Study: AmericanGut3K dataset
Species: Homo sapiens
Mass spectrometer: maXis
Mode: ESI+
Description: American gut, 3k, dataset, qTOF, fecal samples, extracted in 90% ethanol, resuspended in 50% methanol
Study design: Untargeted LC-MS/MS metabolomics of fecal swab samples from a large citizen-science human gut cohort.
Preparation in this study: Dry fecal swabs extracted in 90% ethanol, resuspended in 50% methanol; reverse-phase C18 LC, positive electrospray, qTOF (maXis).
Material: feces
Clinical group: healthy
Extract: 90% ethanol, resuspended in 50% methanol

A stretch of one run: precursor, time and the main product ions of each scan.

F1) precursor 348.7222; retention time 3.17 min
Main peaks, over 25% at m/z 89.059,133.085,177.111,221.138.
Other peaks, up to 25% at m/z 199.124,340.211,155.098,347.166,80.054,166.090,124.080,102.067,144.076,188.102,146.093,243.150,265.162,90.061,318.197,87.044,111.072,134.090,309.191,340.712.

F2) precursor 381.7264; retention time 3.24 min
Main peaks, over 25% at m/z 89.059,133.084,188.102,166.090,373.213,177.111,144.076.
Other peaks, up to 25% at m/z 210.117,362.221,362.725,254.143,232.130,221.137,373.716,199.125,155.100,359.181,124.079,265.165,207.051,107.068,233.068,102.066,80.054,283.173,239.148,363.222,251.079.

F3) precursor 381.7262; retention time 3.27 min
Main peaks, over 25% at m/z 89.059,133.085,177.111.
Other peaks, up to 25% at m/z 166.089,210.116,188.102,221.138,373.216,102.067,199.126,124.080,155.100,232.127,144.078,362.225,373.714,80.054,111.071,146.095,283.169,103.036,134.088,371.227,107.069,175.095,178.113,195.093,90.061.

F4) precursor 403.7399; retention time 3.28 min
Main peaks, over 25% at m/z 89.059,133.084,395.228,188.102,166.089,177.112,384.237.
Other peaks, up to 25% at m/z 144.076,210.115,395.725,199.125,232.129,221.135,384.735,254.144,243.152,102.067,392.747,265.163,134.089,393.248,155.099,146.092,131.070,298.169,87.044,396.228,175.098.

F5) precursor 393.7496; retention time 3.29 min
Main peaks, over 25% at m/z 89.059,133.085,177.111,221.139.
Other peaks, up to 25% at m/z 155.097,188.103,384.237,199.124,166.090,144.077,102.066,124.081,134.089,87.041,243.149,210.116,175.095,90.063,265.164,146.094,80.055,384.738,107.070,164.104,391.191,309.190,178.112,131.068.

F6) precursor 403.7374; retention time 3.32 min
Main peaks, over 25% at m/z 89.058,133.085,177.111,395.225.
Other peaks, up to 25% at m/z 155.098,166.089,188.103,221.135,144.077,232.132,210.117,384.237,80.055,134.089,384.735,395.726,102.067,243.156,199.125,151.065,265.161,175.093,87.043,195.089,173.079,276.156,90.064,103.038.

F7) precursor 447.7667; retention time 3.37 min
Main peaks, over 25% at m/z 133.085,89.059,177.110,439.253,166.091,428.264.
Other peaks, up to 25% at m/z 221.136,144.077,188.103,232.127,436.774,439.754,210.117,199.125,155.099,254.142,437.274,243.150,428.761,134.089,298.165,102.065,80.056,429.254,175.094,146.089,208.142,90.063.

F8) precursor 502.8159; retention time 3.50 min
Main peaks, over 25% at m/z 133.085,89.059,501.261,177.111.
Other peaks, up to 25% at m/z 221.135,199.126,243.152,87.041,265.163,494.799,166.086,210.116,188.102,124.077,254.143,155.099,175.094,309.191,156.099,208.130,144.075,80.053,295.694,102.070,146.098,164.105,178.116,494.307.

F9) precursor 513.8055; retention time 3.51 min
Main peaks, over 25% at m/z 133.085,89.059,505.290,513.804,177.111,503.321,210.115,166.090,502.819.
Other peaks, up to 25% at m/z 232.128,505.792,221.136,494.300,188.102,144.077,298.174,254.142,124.078,276.160,265.162,243.150,506.292,199.127,495.314,222.139,155.103,511.325,287.145.

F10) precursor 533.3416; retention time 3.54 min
Main peaks, over 25% at m/z 89.058,133.084,177.111,524.828,527.308,221.138,188.102,166.088.
Other peaks, up to 25% at m/z 525.333,232.129,527.808,533.341,254.141,144.076,516.809,531.274,276.157,199.125,528.316,134.090,516.307,80.054,87.042,353.217,239.145,252.164,210.116,298.169.

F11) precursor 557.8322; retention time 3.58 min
Main peaks, over 25% at m/z 133.084,549.320,89.058,177.111,557.832,555.861.
Other peaks, up to 25% at m/z 549.818,546.841,547.342,188.103,166.091,221.141,254.141,144.078,550.324,134.087,276.154,555.350,538.331,309.192,232.131,538.820,265.161,131.068,178.116,283.178,210.118,252.163.

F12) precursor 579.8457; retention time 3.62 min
Main peaks, over 25% at m/z 133.085,89.058,579.846,571.336,177.111,568.853,571.833,577.369.
Other peaks, up to 25% at m/z 254.140,221.136,210.115,166.090,569.355,577.870,276.153,265.165,569.849,193.052,572.341,560.337,230.154,80.054,232.130,188.101,175.094,124.078,144.074,243.154.

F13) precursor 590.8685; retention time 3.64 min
Main peaks, over 25% at m/z 133.084,89.058,177.111,589.312.
Other peaks, up to 25% at m/z 590.861,232.128,243.151,221.140,199.122,587.839,178.112,102.068,265.166,309.195,134.086,144.077,254.145,210.114,155.100,397.238,188.104,276.154,579.330,266.167,582.363,90.062,295.693,582.876.

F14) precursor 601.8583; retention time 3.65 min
Main peaks, over 25% at m/z 89.058,133.085,601.859,177.111,593.347,599.879,590.873,599.380,591.374.
Other peaks, up to 25% at m/z 593.847,232.128,254.144,188.102,283.171,221.137,144.077,199.123,599.237,265.165,102.066,353.208,582.356,175.097,298.172,134.084,583.293,419.224,131.067.

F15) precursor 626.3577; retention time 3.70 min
Main peaks, over 25% at m/z 623.031,624.030,89.059,626.350,133.084.
Other peaks, up to 25% at m/z 177.111,623.875,615.362,541.009,221.136,331.956,245.934,199.130,624.378,622.024,232.133,265.167,615.870,267.934,243.149,166.086,292.936,283.177,144.076,478.992,243.944,146.093,247.936.

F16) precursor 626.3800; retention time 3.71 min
Main peaks, over 25% at m/z 623.033,624.034,133.086.
Other peaks, up to 25% at m/z 177.110,89.058,245.935,622.026,221.139,623.868,624.874,124.077,243.153,541.011,615.365,247.930,144.076,246.922,199.126,87.044,540.008,166.089,394.980,287.947,624.377,102.065,265.164,413.967,285.948.

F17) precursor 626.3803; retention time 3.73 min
Main peaks, over 25% at m/z 623.031,624.034.
Other peaks, up to 25% at m/z 133.084,177.110,89.059,221.141,541.012,124.080,243.148,623.870,478.993,199.124,622.034,456.985,624.373,559.021,265.166,80.056,476.998,246.920,155.098,245.937,267.944.

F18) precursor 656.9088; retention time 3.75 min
Main peaks, over 25% at m/z 133.085,89.059,177.112,656.916.
Other peaks, up to 25% at m/z 265.165,655.364,87.042,131.071,221.138,117.088,175.093,188.099,102.069,166.090,295.688,175.074,219.131,654.327,243.149,317.707,654.378,383.741,287.152,653.870,107.066,591.317,615.311,144.075.

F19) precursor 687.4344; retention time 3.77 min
Main peaks, over 25% at m/z 678.925,89.058,687.440,177.111,679.428,133.086,124.080,681.914.
Other peaks, up to 25% at m/z 210.116,684.351,265.166,221.135,144.077,681.394,179.124,678.203,572.341,682.402,383.155,566.591,612.373,102.069,188.102,415.256,667.329,680.422,523.266,229.115.

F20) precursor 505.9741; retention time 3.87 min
Main peaks, over 25% at m/z 89.059,133.085,177.110,124.079.
Other peaks, up to 25% at m/z 102.067,155.097,146.093,221.142,199.122,175.096,166.089,134.086,144.076,80.053,90.062,437.239,168.100,459.309,503.246,87.003,115.069,210.119,202.060,503.280,209.120,87.042,254.149,140.107.

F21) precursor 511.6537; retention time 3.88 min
Main peaks, over 25% at m/z 215.128,89.059,133.083,177.111.
Other peaks, up to 25% at m/z 155.098,199.125,497.302,221.138,259.157,479.284,146.092,265.160,303.182,124.080,131.070,243.149,216.129,117.094,102.064,260.974,178.109,269.117,210.117,480.286,328.204,346.205,325.139,393.205.

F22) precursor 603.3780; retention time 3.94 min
Main peaks, over 25% at m/z 215.127.
Other peaks, up to 25% at m/z 603.378,216.129,585.348,567.335,259.151,133.084,303.176,568.341,180.100,89.058,586.355,177.112,347.205,171.099,317.149,391.227,301.156.

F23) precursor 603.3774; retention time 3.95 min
Main peaks, over 25% at m/z 215.127,603.374.
Other peaks, up to 25% at m/z 585.348,303.178,216.129,259.154,567.335,133.084,89.060,347.204,568.335,586.351,197.116,180.100,391.229,241.142.

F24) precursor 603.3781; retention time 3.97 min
Main peaks, over 25% at m/z 215.127.
Other peaks, up to 25% at m/z 259.152,585.349,603.376,567.340,89.058,303.179,133.085,177.113,216.130,197.116,601.240,391.239,568.336,347.211,260.157,180.103,601.343,189.113,241.145,304.177.

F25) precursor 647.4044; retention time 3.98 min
Main peaks, over 25% at m/z 215.127,647.404.
Other peaks, up to 25% at m/z 259.152,89.059,216.131,303.179,611.363,629.377,347.210,133.086,612.367,630.383,391.232,197.117,304.189.

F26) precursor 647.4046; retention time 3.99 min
Main peaks, over 25% at m/z 215.126,647.404.
Other peaks, up to 25% at m/z 303.180,89.060,259.153,216.131,611.363,629.370,347.204,133.086,241.141,304.188,177.111.

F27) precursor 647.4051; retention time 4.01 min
Main peaks, over 25% at m/z 215.127.
Other peaks, up to 25% at m/z 259.153,647.405,303.179,216.131,89.059,133.084,629.369,611.361,347.210,630.386,644.007,177.109,612.347,612.370,197.116,241.138,348.207.

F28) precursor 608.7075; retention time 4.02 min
Main peaks, over 25% at m/z 180.100,89.059,265.163,102.068,177.111,133.089.
Other peaks, up to 25% at m/z 155.098,131.067,303.167,175.095,219.125,405.266,319.163,482.225,331.202,393.198,527.246,239.097,524.412,115.075,514.187,166.083,168.106,304.171,328.689,486.228,233.156,271.108.

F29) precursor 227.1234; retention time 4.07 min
Main peaks, over 25% at m/z 227.125.
Other peaks, up to 25% at m/z 165.125,105.069,123.114,155.083,166.042,141.087,191.101.

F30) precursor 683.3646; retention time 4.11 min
Main peaks, over 25% at m/z 266.101,391.187,194.117,303.171,220.095.
Other peaks, up to 25% at m/z 683.364,319.197,178.084,392.189,329.185,204.101,267.107,192.101,126.090,373.178,293.188,681.366,176.106,389.166,243.156,345.177,304.172,291.169,327.163,393.207,680.368,456.874,595.348.

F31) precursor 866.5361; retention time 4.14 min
Main peaks, over 25% at m/z 215.127,866.539.
Other peaks, up to 25% at m/z 89.057,303.179,133.085,259.153,197.114,216.127,241.142,448.339,617.354,227.146,594.233,481.298,243.139,391.072,258.113,574.143,595.087,715.363,347.199,701.314,750.311,427.110,427.260,462.110,144.044,212.163.

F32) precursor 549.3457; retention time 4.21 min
Main peaks, over 25% at m/z 549.342,300.181,199.131,299.177,301.184.
Other peaks, up to 25% at m/z 547.315,547.356,547.269,425.269,200.139,426.264,285.160,285.074,89.059,435.232,198.109,424.254,155.104,354.245,133.085,497.241,257.134,427.226,161.132,320.152,361.114,441.214,189.170.

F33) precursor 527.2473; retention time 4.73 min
Main peaks, over 25% at m/z 525.235,465.202,527.248.
Other peaks, up to 25% at m/z 285.143,177.109,203.147,347.178,525.318,405.063,346.168,361.244,303.192,405.190,520.018,447.307,301.149,302.067,509.229,188.100,333.253,486.019,162.134,175.110,227.174,273.148,353.194,178.116,479.664.

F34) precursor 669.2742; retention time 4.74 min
Main peaks, over 25% at m/z 669.267,189.238,131.084.
Other peaks, up to 25% at m/z 133.093,609.251,117.092,529.278,211.141,177.110,610.261,665.857,538.269,273.084,109.103,245.124,359.189,611.010,603.970,297.164,439.756,653.142,571.133,667.360,161.129,261.136,283.154,381.018,347.147.

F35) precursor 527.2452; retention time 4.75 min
Main peaks, over 25% at m/z 525.231,527.244,525.268,465.217.
Other peaks, up to 25% at m/z 131.087,405.187,525.308,243.182,133.085,253.197,135.115,89.057,407.215,157.122,267.203,406.189,407.251,285.152,159.123,489.332,516.150,524.313,221.988,525.169,77.035,161.130,175.149,507.227.

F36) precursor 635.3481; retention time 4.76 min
Main peaks, over 25% at m/z 589.312,511.261,510.258,633.357,301.151,464.225,133.085.
Other peaks, up to 25% at m/z 157.119,299.138,171.137,201.101,346.179,582.490,632.423,633.324,89.058,253.127,408.273,209.124,349.179,356.391,597.387,467.281,570.231,189.095,330.998,254.146,571.256.

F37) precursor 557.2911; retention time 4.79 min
Main peaks, over 25% at m/z 557.296.
Other peaks, up to 25% at m/z 117.090,175.137,555.294,143.108,505.350,261.170,285.164,499.317,434.706,441.345,86.097,334.148,487.468,87.046,292.117,102.066,147.044,171.141,219.157,335.178,541.384,111.114,133.064,144.110,194.161,291.218,321.241.

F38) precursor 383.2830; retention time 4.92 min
Main peaks, over 25% at m/z 171.137.
Other peaks, up to 25% at m/z 172.140,365.252.

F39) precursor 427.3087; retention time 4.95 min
Main peaks, over 25% at m/z 171.137.
Other peaks, up to 25% at m/z 172.140,409.279,410.282.

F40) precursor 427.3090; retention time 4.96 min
Main peaks, over 25% at m/z 171.137.
Other peaks, up to 25% at m/z 409.279,172.140,410.281.

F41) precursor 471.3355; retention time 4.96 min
Main peaks, over 25% at m/z 171.137.
Other peaks, up to 25% at m/z 453.305,172.141,471.334,469.206,133.085,454.306.

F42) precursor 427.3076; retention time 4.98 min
Main peaks, over 25% at m/z 171.137.
Other peaks, up to 25% at m/z 409.278,172.140,410.284.

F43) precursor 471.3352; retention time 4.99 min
Main peaks, over 25% at m/z 171.137.
Other peaks, up to 25% at m/z 453.305,172.140,454.309,471.336,133.086,89.059.

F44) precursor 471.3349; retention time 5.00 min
Main peaks, over 25% at m/z 171.137.
Other peaks, up to 25% at m/z 453.306,172.140,454.309.

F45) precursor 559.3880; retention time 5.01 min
Main peaks, over 25% at m/z 171.137.
Other peaks, up to 25% at m/z 541.358,559.388,172.140,542.362,133.085,89.059.

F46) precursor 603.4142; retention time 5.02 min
Main peaks, over 25% at m/z 171.137.
Other peaks, up to 25% at m/z 585.384,603.415,172.140,133.085,89.059,586.388.

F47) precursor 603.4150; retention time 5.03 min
Main peaks, over 25% at m/z 171.137.
Other peaks, up to 25% at m/z 603.414,585.385,172.140,133.085,586.387,89.059.

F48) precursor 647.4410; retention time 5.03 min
Main peaks, over 25% at m/z 171.137.
Other peaks, up to 25% at m/z 647.442,629.410,172.140,133.084,89.059,630.413,177.112.

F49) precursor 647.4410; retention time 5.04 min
Main peaks, over 25% at m/z 171.137,647.441.
Other peaks, up to 25% at m/z 629.411,172.140,133.084,89.059,630.415.

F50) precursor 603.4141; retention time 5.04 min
Main peaks, over 25% at m/z 171.137.
Other peaks, up to 25% at m/z 603.414,585.386,172.140,89.059,133.085,586.389.

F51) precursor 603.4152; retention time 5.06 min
Main peaks, over 25% at m/z 171.137.
Other peaks, up to 25% at m/z 585.383,172.140,603.414,89.058,133.085,586.389.
